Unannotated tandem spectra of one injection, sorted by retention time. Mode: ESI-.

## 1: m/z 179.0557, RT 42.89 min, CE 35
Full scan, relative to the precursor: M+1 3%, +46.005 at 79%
161.0537	100
143.0632	20
89.0546	20
119.0448	15
87.0701	7
97.1086	5
141.1572	5
159.0807	5
113.0865	3

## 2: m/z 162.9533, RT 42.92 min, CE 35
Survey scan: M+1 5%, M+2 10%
124.9763	100
127.0837	83
119.0695	8
101.0406	4

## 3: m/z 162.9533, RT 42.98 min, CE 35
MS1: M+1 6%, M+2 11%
125.1080	100
126.9926	98
119.0388	13
135.0668	3
119.9261	2
77.0453	2

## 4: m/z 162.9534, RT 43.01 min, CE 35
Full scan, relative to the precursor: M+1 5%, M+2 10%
127.0383	100
125.0015	74
119.1349	20
91.0379	7
143.0332	4

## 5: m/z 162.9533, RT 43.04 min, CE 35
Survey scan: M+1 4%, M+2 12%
127.0057	100
124.9231	94
88.9728	5
119.0865	5
86.9413	3
143.1659	2

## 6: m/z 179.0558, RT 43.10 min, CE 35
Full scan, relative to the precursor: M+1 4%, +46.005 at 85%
161.0922	100
143.0938	28
89.1070	24
119.0861	24
131.0205	15
87.0454	9
101.0538	6
113.0746	6
141.1201	6
158.9508	5
99.0759	4
71.0605	4
117.0398	4
150.9599	3

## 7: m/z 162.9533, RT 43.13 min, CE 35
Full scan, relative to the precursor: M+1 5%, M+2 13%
126.9365	100
125.0439	69
119.0841	8
73.0880	4
143.0972	3

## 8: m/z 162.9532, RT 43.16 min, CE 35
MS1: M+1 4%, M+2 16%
125.0756	100
127.0323	95
118.9393	9
145.0791	4
133.0418	3
113.0654	2

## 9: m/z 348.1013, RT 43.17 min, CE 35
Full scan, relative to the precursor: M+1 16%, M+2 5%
207.1054	100
304.0143	86

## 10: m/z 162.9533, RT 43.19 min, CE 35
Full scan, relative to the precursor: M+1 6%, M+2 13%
125.0418	100
126.9867	89
126.1708	10
118.9276	7
105.0022	3
136.1342	3
120.1062	3

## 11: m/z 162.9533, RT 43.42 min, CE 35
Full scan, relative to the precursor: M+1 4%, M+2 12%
126.9899	100
125.0240	98
133.0253	9
119.0367	3

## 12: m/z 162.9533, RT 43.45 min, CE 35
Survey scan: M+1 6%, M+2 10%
126.9442	100
125.0489	88
135.1907	8
107.1932	5
71.2709	2
89.2093	2

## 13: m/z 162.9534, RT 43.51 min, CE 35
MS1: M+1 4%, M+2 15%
124.9827	100
127.0173	79
118.9914	8
143.0379	3
135.1198	3
145.1008	2

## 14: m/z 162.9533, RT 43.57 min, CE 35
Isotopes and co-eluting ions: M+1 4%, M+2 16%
127.0363	100
125.0206	66
119.1524	11
101.0226	4
134.1561	4
135.0629	4
117.0276	3
130.9982	2

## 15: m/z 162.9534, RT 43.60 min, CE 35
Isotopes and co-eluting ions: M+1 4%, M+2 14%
127.0708	100
124.9539	84
119.0472	8
101.1339	2

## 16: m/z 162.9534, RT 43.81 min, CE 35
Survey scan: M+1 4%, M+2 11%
127.0044	100
124.9233	96
119.0832	16
132.1719	4
120.9397	3
86.9928	3
148.1910	2
78.0774	2

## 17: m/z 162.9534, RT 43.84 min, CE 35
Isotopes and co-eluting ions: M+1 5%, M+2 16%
127.0397	100
124.8653	52
119.1580	7

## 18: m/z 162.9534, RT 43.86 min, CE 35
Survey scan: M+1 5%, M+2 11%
124.9879	100
127.0639	88
125.9358	8
143.0266	6
134.1027	3

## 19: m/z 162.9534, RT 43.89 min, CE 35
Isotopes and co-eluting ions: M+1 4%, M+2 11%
125.0272	100
127.0500	84
119.0668	12

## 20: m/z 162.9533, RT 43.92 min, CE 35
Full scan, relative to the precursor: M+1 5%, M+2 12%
125.0142	100
127.0772	87
119.1532	8
143.1565	5
120.1170	2

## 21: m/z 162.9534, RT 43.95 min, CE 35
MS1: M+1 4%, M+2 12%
127.0358	100
125.0661	63
90.9381	4
84.8963	3

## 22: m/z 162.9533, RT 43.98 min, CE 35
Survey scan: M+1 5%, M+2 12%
125.0258	100
127.1003	97
119.1033	4
134.1379	4
135.0596	2

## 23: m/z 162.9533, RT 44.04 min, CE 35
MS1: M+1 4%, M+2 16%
125.0507	100
127.0514	97

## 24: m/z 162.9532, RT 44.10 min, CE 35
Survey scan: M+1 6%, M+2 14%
126.9445	100
125.0706	65
134.9496	3
119.0706	3

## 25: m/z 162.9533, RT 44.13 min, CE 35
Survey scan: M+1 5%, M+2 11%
124.9265	100
127.0193	82
145.1664	6
119.1496	3
134.8936	3
97.0223	2

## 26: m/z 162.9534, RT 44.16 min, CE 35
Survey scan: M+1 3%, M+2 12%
124.9890	100
127.0728	99
118.9298	6
134.1705	2

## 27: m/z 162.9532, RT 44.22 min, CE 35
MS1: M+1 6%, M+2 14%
127.0814	100
125.0137	76
118.9471	6
100.9988	6
144.9632	5
113.0521	5
135.0359	5
86.0062	3

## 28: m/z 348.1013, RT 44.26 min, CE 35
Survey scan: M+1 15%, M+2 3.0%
207.0793	100
304.0328	82

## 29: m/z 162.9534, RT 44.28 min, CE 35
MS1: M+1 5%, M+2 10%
124.9720	100
127.0352	98
119.0082	11
144.1402	3

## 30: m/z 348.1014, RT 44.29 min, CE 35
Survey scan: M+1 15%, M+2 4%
207.0714	100
304.0585	84

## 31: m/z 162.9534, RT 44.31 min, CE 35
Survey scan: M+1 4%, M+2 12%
125.0522	100
127.0437	83
119.0527	5
115.1229	3
145.0191	3

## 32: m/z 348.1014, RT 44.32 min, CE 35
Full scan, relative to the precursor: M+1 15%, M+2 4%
207.0489	100
304.0049	96

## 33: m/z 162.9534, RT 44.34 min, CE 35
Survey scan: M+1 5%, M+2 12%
127.0299	100
124.9498	71
144.9895	11
135.0437	3

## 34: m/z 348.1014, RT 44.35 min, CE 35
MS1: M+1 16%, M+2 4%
207.0176	100
304.0528	88

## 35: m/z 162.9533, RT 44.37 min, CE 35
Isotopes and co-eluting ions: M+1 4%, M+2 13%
125.0700	100
127.0073	81
162.9542	18
132.1364	2

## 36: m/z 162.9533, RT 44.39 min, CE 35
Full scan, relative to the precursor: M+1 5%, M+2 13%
126.9768	100
125.0483	97
119.1006	8

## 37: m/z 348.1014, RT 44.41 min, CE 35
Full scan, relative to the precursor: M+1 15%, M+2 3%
207.0744	100
304.0494	88

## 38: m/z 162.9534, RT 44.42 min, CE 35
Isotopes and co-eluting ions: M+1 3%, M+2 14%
126.9713	100
125.0216	91
119.0485	15
127.9657	4
100.8824	2

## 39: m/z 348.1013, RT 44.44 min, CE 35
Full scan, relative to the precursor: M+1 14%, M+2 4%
207.1320	100
304.1442	83

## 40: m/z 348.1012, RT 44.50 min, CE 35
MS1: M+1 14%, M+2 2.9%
207.0393	100
304.0633	85

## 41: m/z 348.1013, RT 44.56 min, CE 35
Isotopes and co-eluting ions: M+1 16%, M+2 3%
207.0580	100
304.0657	81

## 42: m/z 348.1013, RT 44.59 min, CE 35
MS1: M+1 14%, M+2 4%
207.1157	100
304.0682	79

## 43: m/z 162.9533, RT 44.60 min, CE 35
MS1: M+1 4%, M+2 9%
125.0608	100
127.0108	85
101.0671	2

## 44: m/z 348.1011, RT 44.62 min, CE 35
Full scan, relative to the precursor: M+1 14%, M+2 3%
207.1290	100
304.0929	83

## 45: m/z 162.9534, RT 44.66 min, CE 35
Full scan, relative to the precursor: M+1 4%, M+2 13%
125.0670	100
127.0574	98
147.1832	4
145.1357	3

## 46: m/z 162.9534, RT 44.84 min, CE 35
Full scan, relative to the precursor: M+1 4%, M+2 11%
125.0519	100
127.0109	96
133.0642	4
71.0932	3
133.9192	3
101.0176	3
130.8613	2

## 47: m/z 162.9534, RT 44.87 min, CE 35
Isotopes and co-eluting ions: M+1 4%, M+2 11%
124.9924	100
126.9958	84
162.9546	37
135.1277	2
127.8793	2

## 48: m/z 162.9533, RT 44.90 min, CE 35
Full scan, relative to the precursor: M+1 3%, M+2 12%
126.9651	100
124.9857	77
119.0673	7

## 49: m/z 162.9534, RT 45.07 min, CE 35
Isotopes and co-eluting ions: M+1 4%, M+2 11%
125.0341	100
126.9378	71
135.1479	5
57.9461	5
120.1615	3

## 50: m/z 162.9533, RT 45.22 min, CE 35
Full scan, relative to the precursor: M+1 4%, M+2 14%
125.0199	100
127.0323	87
124.0496	4
115.0251	2
136.0451	2

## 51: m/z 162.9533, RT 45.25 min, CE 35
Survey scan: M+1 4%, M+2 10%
126.9948	100
125.0562	70
119.1485	3

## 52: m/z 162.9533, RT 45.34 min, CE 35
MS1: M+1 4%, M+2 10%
125.0366	100
127.0695	84
135.0207	4
99.0254	3

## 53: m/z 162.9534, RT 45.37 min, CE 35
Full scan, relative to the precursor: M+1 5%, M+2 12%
127.0157	100
125.0417	99
118.7413	14
134.8173	3

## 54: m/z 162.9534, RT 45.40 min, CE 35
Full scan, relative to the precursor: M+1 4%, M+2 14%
125.0656	100
126.9920	95
134.0097	5
120.9078	3
75.0424	3

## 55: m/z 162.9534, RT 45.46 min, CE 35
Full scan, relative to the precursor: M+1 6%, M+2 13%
127.0167	100
125.0313	93
145.1439	10

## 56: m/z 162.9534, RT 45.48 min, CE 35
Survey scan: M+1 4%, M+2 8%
125.0623	100
126.9591	90
118.9054	3
114.9231	2

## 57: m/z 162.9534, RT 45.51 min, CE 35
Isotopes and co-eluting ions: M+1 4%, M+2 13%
127.0310	100
125.0370	96
119.1307	4

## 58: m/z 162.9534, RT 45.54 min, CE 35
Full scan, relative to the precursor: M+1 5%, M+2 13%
125.0354	100
127.0166	77
134.9644	3
130.8670	2

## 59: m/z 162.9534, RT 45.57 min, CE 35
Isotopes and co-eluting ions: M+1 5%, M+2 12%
125.0997	100
126.9070	100
145.1610	7
135.1296	4

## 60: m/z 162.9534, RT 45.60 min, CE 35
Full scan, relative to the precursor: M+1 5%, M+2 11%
126.9630	100
124.9618	75
145.1263	4

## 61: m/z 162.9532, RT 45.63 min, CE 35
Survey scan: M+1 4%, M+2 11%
127.0290	100
125.0243	97
135.0858	12
103.1397	3
145.0541	2
88.9144	2
97.0647	2

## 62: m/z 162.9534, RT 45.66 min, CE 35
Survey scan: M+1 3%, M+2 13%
126.9396	100
125.0178	90
101.1233	9
119.0581	8
142.1897	3

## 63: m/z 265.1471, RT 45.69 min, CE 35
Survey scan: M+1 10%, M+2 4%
96.9567	100

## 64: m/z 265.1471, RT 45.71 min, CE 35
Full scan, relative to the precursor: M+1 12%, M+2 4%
96.9352	100

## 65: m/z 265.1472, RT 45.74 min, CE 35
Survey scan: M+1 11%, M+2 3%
96.9497	100

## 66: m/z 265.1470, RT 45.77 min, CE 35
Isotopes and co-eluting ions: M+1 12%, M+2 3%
96.9441	100

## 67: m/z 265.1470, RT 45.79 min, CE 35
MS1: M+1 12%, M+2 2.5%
96.9262	100

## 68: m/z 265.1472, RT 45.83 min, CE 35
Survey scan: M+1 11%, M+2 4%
96.9338	100

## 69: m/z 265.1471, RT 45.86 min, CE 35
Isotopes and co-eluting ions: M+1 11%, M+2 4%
96.9904	100

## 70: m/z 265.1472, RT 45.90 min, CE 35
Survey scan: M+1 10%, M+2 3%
96.9299	100

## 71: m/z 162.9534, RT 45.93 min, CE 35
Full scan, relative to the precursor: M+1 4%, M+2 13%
126.9863	100
125.0676	83

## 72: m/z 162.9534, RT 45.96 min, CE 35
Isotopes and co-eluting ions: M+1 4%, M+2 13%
124.9105	100
127.1017	88
103.0783	3
126.0350	2

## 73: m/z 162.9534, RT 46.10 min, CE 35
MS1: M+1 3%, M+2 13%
126.9990	100
125.0373	71
119.1956	5

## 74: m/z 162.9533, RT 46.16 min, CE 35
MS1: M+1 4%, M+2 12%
127.0547	100
125.0670	98
121.1104	2

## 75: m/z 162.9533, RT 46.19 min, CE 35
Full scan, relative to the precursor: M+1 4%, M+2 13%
125.0028	100
126.9093	97

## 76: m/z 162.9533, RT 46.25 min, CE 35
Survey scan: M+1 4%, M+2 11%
126.9387	100
125.0484	72
135.0167	3
130.8237	2

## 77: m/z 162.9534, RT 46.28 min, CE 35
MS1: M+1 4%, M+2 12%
125.0769	100
127.0152	95
143.0895	7
119.0294	2

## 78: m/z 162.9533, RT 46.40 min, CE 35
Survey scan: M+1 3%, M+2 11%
127.0133	100
124.8985	94
119.0041	6

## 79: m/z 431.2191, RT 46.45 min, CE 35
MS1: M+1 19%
152.9972	100
171.0628	8

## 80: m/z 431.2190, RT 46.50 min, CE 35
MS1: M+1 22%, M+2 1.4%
152.9967	100
171.0045	8

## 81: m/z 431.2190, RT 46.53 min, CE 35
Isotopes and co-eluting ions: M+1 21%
152.9953	100
171.0130	8

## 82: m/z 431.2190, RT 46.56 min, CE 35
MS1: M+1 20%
152.9852	100
171.0823	9

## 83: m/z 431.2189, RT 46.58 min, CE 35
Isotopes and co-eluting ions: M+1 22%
152.9787	100
170.9457	9

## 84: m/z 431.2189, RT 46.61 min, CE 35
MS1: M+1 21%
153.0034	100
171.0101	9

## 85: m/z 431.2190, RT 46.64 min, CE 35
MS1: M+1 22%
152.9701	100
171.0678	9

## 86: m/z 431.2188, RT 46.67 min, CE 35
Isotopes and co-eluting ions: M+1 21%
152.9808	100
171.0696	8

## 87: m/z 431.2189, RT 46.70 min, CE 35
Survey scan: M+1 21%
153.0150	100
171.0579	8

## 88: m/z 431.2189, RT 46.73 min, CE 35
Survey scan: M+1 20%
152.9981	100
171.0501	8

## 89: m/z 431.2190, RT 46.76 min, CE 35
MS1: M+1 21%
152.9986	100
171.0336	8

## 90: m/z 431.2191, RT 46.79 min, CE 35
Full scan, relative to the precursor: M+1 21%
152.9901	100
171.0190	9

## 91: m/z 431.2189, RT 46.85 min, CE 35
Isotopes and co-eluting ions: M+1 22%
152.9564	100
171.0974	8

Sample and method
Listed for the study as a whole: Jatropha curcas, blank sample
Mass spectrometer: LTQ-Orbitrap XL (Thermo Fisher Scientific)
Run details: organism: Jatropha curcas; dev stage: stage 4; isolate: KDRI2022_SE15_JC0004; tissue: fruit
Project: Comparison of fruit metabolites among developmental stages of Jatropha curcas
